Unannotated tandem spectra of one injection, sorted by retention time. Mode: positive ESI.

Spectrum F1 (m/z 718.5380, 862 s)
184.073; 149
419.257; 42
603.535; 999
701.508; 42

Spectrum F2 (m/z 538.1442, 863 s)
184.074; 117
223.064; 999
281.051; 130
297.083; 212
299.062; 744
503.109; 84
521.119; 302

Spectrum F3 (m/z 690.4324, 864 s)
184.074; 168
672.425; 612
690.431; 999

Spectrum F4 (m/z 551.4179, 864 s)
184.074; 32
309.153; 28
330.226; 26
342.247; 25
408.384; 309
471.535; 31
488.350; 999
499.600; 25
506.361; 892
551.421; 26

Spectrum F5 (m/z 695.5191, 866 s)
184.073; 122
320.153; 24
376.210; 103
394.223; 178
506.348; 999
618.473; 540
678.492; 69

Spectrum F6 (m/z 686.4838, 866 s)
184.073; 89
269.103; 51
325.164; 626
367.173; 65
385.185; 81
437.290; 432
497.311; 625
549.411; 73
609.437; 999
686.486; 436

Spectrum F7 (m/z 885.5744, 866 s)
104.108; 42
184.073; 999
185.078; 59
345.066; 32
467.181; 29
662.906; 34
723.755; 33
867.633; 296
876.063; 115
876.575; 57

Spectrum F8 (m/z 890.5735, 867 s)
71.015; 368
71.020; 52
104.108; 54
184.074; 999
713.824; 39
723.659; 45
872.581; 44
873.066; 49
881.060; 181
881.566; 158

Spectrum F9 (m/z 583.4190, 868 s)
184.074; 24
225.076; 351
281.138; 239
411.274; 999
467.337; 222
523.400; 40
583.414; 32

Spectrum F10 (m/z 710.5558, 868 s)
55.979; 14
112.083; 17
184.074; 140
186.801; 14
239.140; 16
250.288; 14
284.076; 15
399.868; 15
471.408; 15
710.556; 999

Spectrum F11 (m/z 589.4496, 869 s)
184.074; 220
213.076; 52
287.150; 137
288.152; 104
336.241; 133
399.274; 296
400.278; 746
512.403; 999
572.425; 182
589.449; 156

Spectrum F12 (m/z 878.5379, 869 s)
184.074; 695
674.435; 25
688.420; 41
722.431; 45
828.537; 24
842.515; 25
844.537; 70
860.529; 138
869.561; 44
878.538; 999

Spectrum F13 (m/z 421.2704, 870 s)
97.102; 20
155.010; 999
239.149; 21
267.268; 241
421.271; 956

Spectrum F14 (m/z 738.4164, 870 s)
184.073; 640
225.287; 25
268.051; 28
442.481; 32
720.405; 50
723.857; 49
725.927; 37
738.416; 999

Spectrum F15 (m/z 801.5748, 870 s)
184.074; 145
185.077; 25
198.118; 14
781.559; 29
783.564; 671
801.581; 999

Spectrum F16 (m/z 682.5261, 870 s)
184.073; 181
227.128; 544
337.274; 652
351.253; 518
491.373; 391
507.368; 442
547.399; 589
613.484; 882
631.494; 705
682.523; 999

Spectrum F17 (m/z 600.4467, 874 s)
184.074; 63
225.076; 257
281.139; 59
397.223; 27
411.274; 999
453.288; 65
467.337; 687
509.347; 54
523.400; 425
583.421; 512

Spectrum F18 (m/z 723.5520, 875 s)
90.972; 158
184.074; 999
248.046; 172
287.205; 219
325.784; 210
379.274; 199
584.887; 207
607.355; 205
645.621; 225

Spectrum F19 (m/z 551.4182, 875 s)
408.384; 340
488.350; 999
506.361; 920

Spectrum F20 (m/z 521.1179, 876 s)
207.033; 22
223.064; 999
225.043; 26
281.051; 104
297.083; 310
299.062; 711
489.056; 33
503.108; 257
521.118; 260

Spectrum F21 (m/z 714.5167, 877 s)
70.997; 403
71.001; 999
85.077; 100
115.861; 97
184.074; 776
245.971; 101
366.382; 110
404.061; 116
417.211; 109
616.504; 130

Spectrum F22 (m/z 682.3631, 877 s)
184.074; 149
227.129; 24
337.275; 69
493.337; 37
547.401; 72
552.351; 30
605.455; 20
613.483; 82
637.304; 35
682.363; 999

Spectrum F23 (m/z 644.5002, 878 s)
184.073; 390
396.039; 49
458.253; 59
492.379; 47
509.997; 48
523.399; 68
546.525; 253
583.800; 50
626.491; 999
644.497; 301

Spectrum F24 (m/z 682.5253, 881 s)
227.128; 539
263.237; 123
337.274; 479
351.253; 304
491.376; 108
507.368; 541
547.400; 865
613.483; 821
631.493; 447
682.522; 999

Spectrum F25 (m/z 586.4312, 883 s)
184.074; 183
211.062; 66
267.121; 127
285.134; 381
397.258; 999
472.534; 43
509.386; 705
525.737; 48
569.404; 246
586.437; 165

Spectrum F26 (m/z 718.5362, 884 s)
70.979; 33
70.983; 103
184.074; 125
419.257; 41
603.535; 999
701.509; 52
718.547; 481

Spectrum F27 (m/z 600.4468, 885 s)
225.076; 112
281.138; 54
299.149; 211
337.202; 22
411.274; 840
467.337; 64
523.400; 999
583.420; 155
600.448; 130

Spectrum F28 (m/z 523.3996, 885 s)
207.065; 35
225.076; 999
243.087; 32
281.139; 369
299.149; 846
337.201; 111
355.212; 30
393.264; 27
411.275; 999
523.402; 192

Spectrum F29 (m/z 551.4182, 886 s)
390.371; 23
408.384; 300
488.350; 999
506.361; 966

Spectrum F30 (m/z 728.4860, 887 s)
180.131; 78
184.073; 646
320.255; 81
331.066; 79
581.369; 93
582.666; 78
613.480; 368
638.118; 78
711.458; 999
723.486; 152

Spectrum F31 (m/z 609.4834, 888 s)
184.074; 74
276.125; 23
294.133; 108
350.196; 999
406.257; 38
462.322; 560
480.332; 46
573.312; 22
592.458; 587
609.488; 96

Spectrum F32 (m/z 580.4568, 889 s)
184.074; 59
264.123; 176
282.134; 329
282.160; 20
338.196; 999
394.259; 79
450.321; 87

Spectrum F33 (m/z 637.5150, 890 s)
184.075; 34
350.198; 45
415.175; 300
462.327; 13
471.237; 88
563.227; 130
581.242; 106
592.462; 14
619.294; 80
637.518; 999

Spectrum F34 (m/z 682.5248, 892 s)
184.074; 343
227.128; 345
229.144; 309
337.274; 746
351.254; 255
491.374; 363
547.400; 365
613.484; 500
631.490; 367
682.523; 999

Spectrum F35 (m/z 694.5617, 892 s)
415.175; 451
416.179; 545
471.238; 307
472.241; 660
564.231; 347
582.242; 659
620.296; 303
638.304; 188
676.354; 362
694.561; 999

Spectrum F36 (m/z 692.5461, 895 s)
184.073; 279
249.978; 9
337.273; 61
367.249; 87
577.518; 96
629.477; 157
656.395; 13
658.406; 112
674.409; 247
692.543; 999

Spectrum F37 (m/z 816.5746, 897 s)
184.073; 790
716.487; 18
780.552; 80
782.569; 360
798.564; 887
816.574; 999

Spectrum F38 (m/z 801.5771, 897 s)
104.108; 10
184.073; 127
185.078; 18
186.078; 6
724.500; 8
783.573; 249
801.577; 999

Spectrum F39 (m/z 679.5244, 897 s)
87.093; 80
135.135; 20
184.074; 105
465.332; 477
510.391; 23
549.389; 177
567.406; 33
577.460; 66
595.465; 38
679.529; 999

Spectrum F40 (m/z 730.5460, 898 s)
184.073; 309
345.124; 45
437.661; 50
550.263; 51
730.544; 999

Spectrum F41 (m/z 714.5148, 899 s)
70.995; 188
70.999; 365
184.074; 296
381.155; 568
437.218; 226
455.227; 226
511.290; 234
567.353; 999
623.415; 523
697.492; 284

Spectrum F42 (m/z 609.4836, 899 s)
276.123; 104
294.134; 348
350.196; 999
406.259; 358
462.322; 358
480.331; 36
518.385; 176
592.458; 776
609.484; 168

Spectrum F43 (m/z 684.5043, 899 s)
184.074; 253
309.132; 350
365.196; 310
481.283; 75
495.333; 999
537.346; 78
607.458; 742
624.486; 493
667.475; 236
684.509; 377

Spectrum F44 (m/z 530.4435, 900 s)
91.899; 10
142.072; 11
184.073; 12
243.123; 70
355.248; 49
485.379; 90
530.440; 999

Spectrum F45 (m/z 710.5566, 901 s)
148.810; 14
184.073; 102
363.181; 14
363.244; 15
394.123; 15
456.349; 14
463.161; 13
614.804; 14
692.426; 23
710.556; 999

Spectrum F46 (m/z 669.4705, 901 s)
70.982; 298
117.121; 20
184.074; 106
332.786; 29
338.919; 23
493.305; 23
599.169; 30
624.476; 38
669.469; 999

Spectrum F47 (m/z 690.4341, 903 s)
184.073; 114
672.424; 999
690.433; 881

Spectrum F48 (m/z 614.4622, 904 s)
178.201; 107
184.074; 568
271.970; 105
355.176; 538
415.251; 160
436.228; 138
467.302; 999
597.442; 713

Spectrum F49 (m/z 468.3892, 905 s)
80.947; 41
190.855; 56
283.175; 664
451.363; 332
468.389; 999

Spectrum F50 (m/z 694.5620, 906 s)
184.073; 99
195.161; 13
269.174; 24
337.275; 30
358.668; 17
466.103; 16
531.404; 55
613.486; 22
631.492; 17
694.560; 999

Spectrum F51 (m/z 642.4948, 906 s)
118.075; 58
184.073; 221
237.081; 62
355.070; 459
371.102; 999
411.234; 63
445.120; 394
467.845; 62
593.154; 287
642.496; 884

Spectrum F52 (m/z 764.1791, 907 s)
184.074; 403
185.078; 30
239.096; 35
551.019; 36
625.041; 224
712.413; 37
713.110; 983
729.017; 42
729.142; 999
764.177; 118

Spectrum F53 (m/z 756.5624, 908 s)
184.073; 999
523.472; 62
532.307; 53
688.411; 64
713.550; 66
723.466; 82

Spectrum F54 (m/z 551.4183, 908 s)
408.384; 310
488.350; 999
506.361; 847

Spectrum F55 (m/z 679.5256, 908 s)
71.039; 168
184.075; 71
335.198; 19
465.332; 485
465.391; 22
521.397; 27
549.396; 73
577.462; 60
605.453; 149
679.529; 999

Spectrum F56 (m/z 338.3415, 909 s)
71.003; 93
71.007; 354
74.097; 50
201.063; 29
321.315; 127
338.342; 999

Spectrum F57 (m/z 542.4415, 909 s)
85.104; 7
184.074; 32
198.990; 7
250.729; 8
255.123; 117
367.247; 62
385.257; 10
398.244; 9
497.384; 111
542.442; 999

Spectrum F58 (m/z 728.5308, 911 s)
184.073; 155
297.097; 528
409.222; 660
427.234; 232
521.347; 207
539.358; 999
581.365; 120
595.415; 76
651.483; 756
711.508; 210

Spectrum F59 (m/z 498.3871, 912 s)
181.050; 166
182.053; 70
199.060; 157
200.064; 59
255.123; 999
256.126; 805
311.186; 21
312.189; 25
367.248; 36
368.252; 115

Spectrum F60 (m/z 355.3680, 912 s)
116.912; 40
250.108; 39
321.034; 45
321.320; 57
338.342; 999

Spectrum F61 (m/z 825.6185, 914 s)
184.074; 300
334.169; 113
352.177; 167
464.301; 683
524.321; 158
576.427; 306
636.447; 904
748.571; 300
808.589; 135
825.627; 999

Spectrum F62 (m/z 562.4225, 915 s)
464.447; 305
544.413; 999
562.422; 103

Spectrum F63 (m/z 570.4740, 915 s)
74.097; 999
184.074; 102
371.228; 75

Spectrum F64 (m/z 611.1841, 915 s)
98.950; 60
114.877; 53
115.124; 61
216.215; 54
248.057; 52
294.142; 62
480.338; 80
481.335; 306
573.308; 67
611.183; 999

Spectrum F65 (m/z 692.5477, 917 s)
107.082; 17
159.850; 17
184.073; 242
218.923; 20
577.519; 181
629.475; 31
658.413; 39
674.427; 306
692.543; 999

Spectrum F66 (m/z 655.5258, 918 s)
184.074; 98
342.968; 21
480.335; 145
610.468; 999
638.309; 323

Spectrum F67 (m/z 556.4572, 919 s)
59.061; 185
60.082; 496
94.071; 21
104.930; 24
282.747; 25
429.936; 27
556.450; 999

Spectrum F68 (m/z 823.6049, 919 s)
184.074; 640
448.234; 284
504.297; 362
522.306; 118
634.432; 999
690.495; 161
746.557; 659
814.052; 114
814.550; 169
823.608; 787

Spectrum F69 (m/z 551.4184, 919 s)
212.755; 20
315.170; 23
408.385; 261
488.351; 915
506.361; 999
551.414; 41

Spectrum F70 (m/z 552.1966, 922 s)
223.064; 788
299.061; 107
313.114; 453
315.093; 207
355.070; 134
371.101; 464
429.089; 349
445.120; 999
489.353; 240
507.364; 206

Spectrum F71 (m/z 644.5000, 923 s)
54.998; 38
113.139; 48
184.074; 241
212.258; 50
464.444; 88
466.951; 46
528.509; 51
546.524; 274
626.492; 999

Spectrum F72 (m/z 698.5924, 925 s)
103.997; 25
120.145; 28
184.074; 177
209.078; 29
235.043; 29
236.232; 36
332.730; 42
533.488; 35
698.593; 999

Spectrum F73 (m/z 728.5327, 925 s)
70.991; 112
297.097; 210
353.160; 150
409.223; 533
521.347; 136
539.359; 999
595.421; 117
651.484; 913
711.504; 200
728.540; 131

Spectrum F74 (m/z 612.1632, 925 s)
184.075; 23
223.063; 116
281.051; 115
297.083; 999
299.062; 343
355.070; 254
371.102; 80
373.081; 253
505.087; 198
595.137; 113

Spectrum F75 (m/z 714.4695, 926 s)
70.977; 202
184.073; 173
511.291; 50
525.343; 31
567.354; 24
581.398; 18
623.418; 109
637.468; 99
697.485; 24
714.468; 999

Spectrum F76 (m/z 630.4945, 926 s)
184.074; 143
241.070; 273
259.081; 155
317.917; 22
371.206; 486
483.332; 999
550.103; 25
613.468; 605
630.486; 258

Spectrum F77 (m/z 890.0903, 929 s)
184.074; 999
623.869; 43
675.444; 56
696.406; 43
723.592; 64
744.425; 45
880.581; 56
881.079; 148
881.577; 57
890.094; 337

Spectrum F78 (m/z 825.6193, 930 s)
184.074; 272
334.167; 26
352.176; 514
394.187; 31
464.301; 686
524.320; 199
576.425; 263
636.447; 520
748.572; 387
825.624; 999

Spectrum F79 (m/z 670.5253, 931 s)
184.074; 28
253.070; 51
271.082; 49
355.284; 106
383.207; 83
495.333; 154
625.467; 86
635.526; 215
653.529; 24
670.526; 999

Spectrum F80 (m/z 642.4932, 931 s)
184.074; 23
253.071; 331
271.082; 240
383.207; 462
495.332; 999
607.495; 36
625.466; 393

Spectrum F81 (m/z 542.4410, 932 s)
184.074; 118
255.123; 255
260.180; 32
311.186; 53
367.249; 58
412.823; 37
437.083; 35
456.674; 34
497.386; 373
542.441; 999

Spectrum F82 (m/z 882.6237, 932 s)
63.941; 11
104.108; 14
184.074; 271
660.657; 14
723.531; 16
741.398; 13
864.563; 54
873.078; 14
873.575; 17
882.626; 999

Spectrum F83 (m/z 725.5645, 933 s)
71.060; 497
392.207; 322
410.218; 398
466.280; 844
522.342; 999
578.405; 806
634.471; 629
680.530; 818
708.543; 669
725.567; 625

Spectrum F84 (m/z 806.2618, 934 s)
70.975; 199
70.979; 143
184.074; 775
373.097; 30
547.335; 46
659.462; 51
713.618; 31
797.023; 40
797.535; 46
806.264; 999

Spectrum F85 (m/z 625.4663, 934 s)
181.049; 45
184.073; 24
209.082; 33
253.071; 999
271.081; 589
383.207; 579
495.332; 403
625.468; 49

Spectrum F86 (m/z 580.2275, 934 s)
96.897; 25
184.075; 50
250.851; 36
371.098; 39
499.491; 258
564.078; 34
580.229; 999

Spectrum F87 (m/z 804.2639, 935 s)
184.073; 292
185.077; 12
371.101; 85
445.122; 52
503.110; 20
723.525; 15
741.190; 33
795.026; 29
795.541; 53
804.264; 999

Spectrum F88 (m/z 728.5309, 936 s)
104.107; 93
297.097; 116
353.160; 261
409.222; 310
465.285; 148
539.358; 729
581.368; 83
595.421; 405
651.484; 999
711.507; 159

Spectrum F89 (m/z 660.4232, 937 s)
71.081; 80
71.086; 220
105.916; 22
184.074; 221
270.723; 26
388.440; 24
397.396; 23
453.392; 23
621.809; 23
660.426; 999

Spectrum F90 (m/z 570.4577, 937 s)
184.074; 148
330.917; 38
371.229; 150
430.470; 37
542.704; 43
558.041; 41
570.458; 999

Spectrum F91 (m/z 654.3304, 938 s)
70.971; 57
70.975; 330
158.984; 27
184.074; 112
510.757; 27
526.418; 27
553.887; 29
618.239; 36
637.306; 999
654.329; 140

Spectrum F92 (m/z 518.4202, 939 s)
71.016; 36
71.020; 277
104.107; 36
121.089; 19
213.149; 22
332.325; 31
342.234; 21
475.293; 34
476.304; 186
518.420; 999

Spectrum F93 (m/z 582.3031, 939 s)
108.113; 30
171.066; 32
184.074; 113
237.080; 304
294.285; 32
478.020; 39
516.104; 37
533.154; 164
582.304; 999

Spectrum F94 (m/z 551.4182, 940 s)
166.876; 20
246.871; 21
408.384; 328
488.350; 999
506.361; 863
551.413; 51

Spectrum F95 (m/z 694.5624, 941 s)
71.019; 61
71.024; 134
184.074; 87
337.273; 20
351.254; 26
452.264; 22
531.404; 216
631.490; 20
676.557; 25
694.561; 999

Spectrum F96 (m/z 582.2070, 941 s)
184.074; 43
237.080; 999
237.103; 44
298.098; 29
311.100; 46
371.105; 33
472.683; 30
533.154; 437
553.067; 27
582.207; 712

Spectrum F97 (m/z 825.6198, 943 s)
184.074; 430
334.168; 116
352.176; 151
394.186; 222
464.301; 470
524.319; 251
636.447; 999
748.572; 535
808.587; 62
825.625; 993

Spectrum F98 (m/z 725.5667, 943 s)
251.093; 413
269.102; 999
294.135; 486
381.227; 952
441.249; 289
466.279; 445
493.353; 340
536.393; 488
553.376; 449
578.401; 478

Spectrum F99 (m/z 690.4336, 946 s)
182.975; 8
184.074; 102
412.652; 7
442.846; 7
452.904; 7
465.157; 7
627.501; 29
645.519; 10
672.425; 151
690.434; 999

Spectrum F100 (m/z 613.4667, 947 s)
184.073; 55
241.071; 469
259.082; 43
297.133; 615
315.144; 464
371.206; 999
427.269; 533
483.333; 336
506.086; 44
539.394; 105

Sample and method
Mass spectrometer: Q Exactive
Run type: standard
Material: lipid standard mix
Dataset: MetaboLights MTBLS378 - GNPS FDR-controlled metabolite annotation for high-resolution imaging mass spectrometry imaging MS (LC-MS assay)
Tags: GNPS Metabolomics MetaboLights
Repository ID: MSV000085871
